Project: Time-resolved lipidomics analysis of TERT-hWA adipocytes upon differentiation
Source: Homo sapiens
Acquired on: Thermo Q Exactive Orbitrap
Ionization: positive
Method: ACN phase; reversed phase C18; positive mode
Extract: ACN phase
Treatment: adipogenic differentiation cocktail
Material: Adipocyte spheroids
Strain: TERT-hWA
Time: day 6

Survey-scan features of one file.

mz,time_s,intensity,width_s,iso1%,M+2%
283.1754,1402,5.2e4,98,-,-
359.8590,1402,4.8e4,58,-,-
339.1782,1402,4.7e4,16,-,-
363.9301,1404,1.0e5,919,-,-
631.8093,1404,4.8e4,42,-,-
665.4609,1404,4.7e4,24,-,-
367.2099,1407,5.1e4,19,-,-
286.1650,1407,4.6e4,27,-,-
374.3268,1410,4.6e4,56,-,-
391.2582,1412,5.1e4,133,-,-
258.2067,1412,4.8e4,16,-,-
279.1935,1412,4.4e4,61,-,-
803.5432,1415,4.2e4,19,-,-
348.2020,1418,5.4e4,117,-,-
560.4234,1418,5.1e4,88,-,-
257.2113,1418,4.7e4,19,-,-
833.2418,1418,4.6e4,21,-,-
297.2055,1418,4.2e4,29,-,-
429.3192,1420,5.6e4,80,-,-
253.1206,1420,4.7e4,21,-,-
688.5212,1423,5.7e4,21,-,-
418.2440,1423,3.9e4,16,-,-
377.2689,1426,5.1e4,16,-,-
322.2227,1428,4.9e4,29,-,-
585.4774,1428,4.8e4,61,-,-
498.4006,1428,4.5e4,21,-,-
371.1013,1428,4.3e4,50,-,-
306.2424,1431,6.1e4,64,-,-
463.1312,1431,6.1e4,61,-,-
495.8343,1431,5.9e4,569,-,-
613.1839,1434,6.2e4,27,-,-
563.3706,1434,5.9e4,45,-,-
379.2529,1434,5.3e4,106,-,-
563.8222,1434,5.0e4,35,-,-
283.9731,1434,4.5e4,21,-,-
267.2686,1436,5.2e4,19,-,-
303.9851,1436,4.8e4,21,-,-
300.2536,1439,5.7e4,80,-,-
268.1545,1439,4.5e4,27,-,-
638.6564,1441,4.8e4,19,-,-
298.2458,1444,6.0e4,234,-,-
341.2667,1444,5.1e4,53,-,-
341.0937,1444,4.7e4,45,-,-
413.3228,1444,4.6e4,42,-,-
280.1755,1444,4.5e4,13,-,-
304.2122,1447,5.5e4,88,-,-
283.1754,1447,5.1e4,37,-,-
344.1855,1447,5.0e4,48,-,-
371.8850,1447,4.8e4,37,-,-
359.8591,1447,4.6e4,32,-,-
348.2021,1447,4.3e4,27,-,-
513.3716,1449,7.6e4,886,-,-
267.2319,1449,6.0e4,56,-,-
489.8766,1449,5.2e4,37,-,-
604.7901,1449,5.1e4,88,-,-
352.2336,1449,4.6e4,56,-,-
286.2015,1452,6.8e4,826,-,-
329.2303,1452,5.5e4,24,-,-
257.2114,1452,5.3e4,13,-,-
271.0330,1452,5.2e4,109,-,-
384.3474,1452,5.0e4,21,-,-
349.2369,1452,4.8e4,27,-,-
341.9304,1452,4.0e4,24,-,-
307.1519,1455,5.2e4,88,-,-
374.3268,1457,5.4e4,82,-,-
281.2109,1457,4.4e4,24,-,-
538.1460,1460,5.0e4,50,-,-
635.8803,1460,5.0e4,29,-,-
339.1783,1460,4.5e4,37,-,-
833.2426,1460,4.2e4,24,-,-
341.0937,1463,5.6e4,32,-,-
263.1629,1463,4.1e4,21,-,-
548.8289,1465,1.2e5,927,-,-
626.8451,1465,1.1e5,959,-,-
886.7675,1465,5.4e4,69,-,-
303.9851,1468,4.7e4,27,-,-
279.1937,1468,4.3e4,45,-,-
367.2103,1468,4.2e4,21,-,-
409.2718,1468,4.0e4,19,-,-
274.1713,1473,6.0e4,96,-,-
295.9426,1473,5.5e4,651,-,-
628.1937,1476,5.6e4,56,-,-
252.2173,1476,4.8e4,24,-,-
680.8670,1479,6.5e4,164,-,-
330.2640,1479,4.8e4,42,-,-
606.7878,1479,4.1e4,16,-,-
556.9441,1481,5.8e4,106,-,-
252.0507,1481,5.1e4,27,-,-
974.8141,1481,4.3e4,16,-,-
297.2056,1481,4.1e4,13,-,-
402.3581,1489,6.2e4,50,-,-
635.8800,1489,5.5e4,29,-,-
439.8723,1489,5.4e4,40,-,-
300.2536,1489,5.2e4,27,-,-
291.1566,1489,4.9e4,48,-,-
322.2226,1489,4.8e4,19,-,-
327.3818,1492,5.1e4,111,-,-
276.1445,1492,5.0e4,191,-,-
273.1389,1492,4.7e4,19,-,-
283.9731,1492,4.6e4,40,-,-
286.2742,1492,4.6e4,21,-,-
384.3473,1492,4.3e4,21,-,-
297.2791,1495,4.5e4,32,-,-
488.9561,1497,7.9e4,608,-,-
563.3704,1497,5.5e4,45,-,-
310.9130,1497,5.1e4,64,-,-
319.2844,1497,4.9e4,19,-,-
301.9881,1497,4.4e4,34,-,-
329.2304,1497,4.4e4,19,-,-
346.0319,1500,6.8e4,268,-,-
339.1783,1500,5.4e4,19,-,-
263.0816,1500,4.7e4,34,-,-
478.9274,1500,4.6e4,72,-,-
306.2424,1503,5.6e4,98,-,-
301.1634,1503,5.5e4,125,-,-
305.1721,1503,5.0e4,56,-,-
378.3213,1503,4.9e4,61,-,-
371.1013,1503,4.4e4,34,-,-
348.2019,1508,5.9e4,21,-,-
377.2688,1510,5.9e4,111,-,-
304.2123,1510,4.6e4,80,-,-
538.1456,1516,5.8e4,53,-,-
407.2793,1516,4.8e4,13,-,-
601.4717,1518,5.8e4,45,-,-
326.2542,1521,5.7e4,159,-,-
311.2946,1521,4.2e4,21,-,-
463.1312,1524,5.3e4,85,-,-
563.8221,1524,5.3e4,143,-,-
327.3817,1526,5.8e4,27,-,-
429.3192,1526,5.0e4,50,-,-
289.1775,1534,5.9e4,151,-,-
538.8003,1534,5.8e4,88,-,-
336.2382,1534,4.7e4,32,-,-
371.8850,1534,4.6e4,40,-,-
462.1470,1537,8.9e4,172,-,-
355.1732,1537,6.0e4,95,-,-
258.2067,1537,5.6e4,117,-,-
352.2337,1540,5.8e4,103,-,-
555.4661,1540,5.5e4,19,-,-
300.2537,1540,4.0e4,24,-,-
402.3580,1542,5.8e4,50,-,-
359.8590,1542,5.4e4,37,-,-
280.1755,1542,5.3e4,48,-,-
787.8419,1545,5.5e4,37,-,-
626.2124,1548,6.6e4,196,-,-
300.1808,1548,6.0e4,167,-,-
316.2120,1548,5.8e4,135,-,-
286.1651,1548,5.2e4,82,-,-
291.1567,1548,4.9e4,40,-,-
702.5369,1550,7.9e4,564,-,-
628.1937,1550,5.2e4,42,-,-
267.2685,1553,5.7e4,45,-,-
341.2672,1553,5.7e4,42,-,-
312.3628,1553,5.0e4,35,-,-
594.6020,1556,5.1e4,27,-,-
330.1910,1556,4.4e4,24,-,-
386.1516,1558,1.5e5,1387,-,-
613.1838,1558,6.0e4,119,-,-
560.4232,1558,5.2e4,61,-,-
555.1770,1561,5.8e4,125,-,-
273.1389,1561,5.3e4,42,-,-
387.1359,1561,4.9e4,29,-,-
351.1781,1569,6.1e4,438,-,-
601.4720,1569,5.5e4,21,-,-
384.3473,1569,5.2e4,56,-,-
719.8538,1569,5.0e4,24,-,-
446.8882,1569,4.4e4,19,-,-
670.8377,1572,6.2e4,56,-,-
362.2277,1572,5.0e4,40,-,-
392.2287,1574,6.8e4,85,-,-
380.2284,1574,5.8e4,16,-,-
357.2038,1574,4.8e4,29,-,-
272.2587,1577,5.8e4,66,-,-
752.7913,1577,5.5e4,42,-,-
305.1721,1577,4.7e4,40,-,-
360.2012,1577,4.3e4,19,-,-
536.8033,1579,5.8e4,470,-,-
341.2668,1582,5.4e4,13,-,-
261.1311,1582,5.4e4,29,-,-
538.1458,1582,5.1e4,93,-,-
477.9057,1582,4.8e4,21,-,-
833.2425,1582,4.4e4,24,-,-
288.1807,1585,1.3e5,1019,-,-
283.1753,1585,5.7e4,130,-,-
604.7905,1585,5.6e4,32,-,-
307.1520,1585,5.4e4,26,-,-
638.6564,1585,5.1e4,50,-,-
307.3040,1585,4.8e4,29,-,-
332.8401,1585,4.6e4,21,-,-
468.8154,1587,7.4e4,172,-,-
344.1860,1587,6.2e4,24,-,-
256.1546,1587,4.7e4,16,-,-
334.3315,1590,5.3e4,24,-,-
463.1315,1590,5.2e4,24,-,-
268.1991,1593,6.2e4,34,-,-
327.3818,1593,5.6e4,100,-,-
300.1137,1593,5.5e4,58,-,-
253.1206,1593,5.3e4,48,-,-
425.9069,1595,5.7e4,32,-,-
420.9685,1598,8.0e4,570,-,-
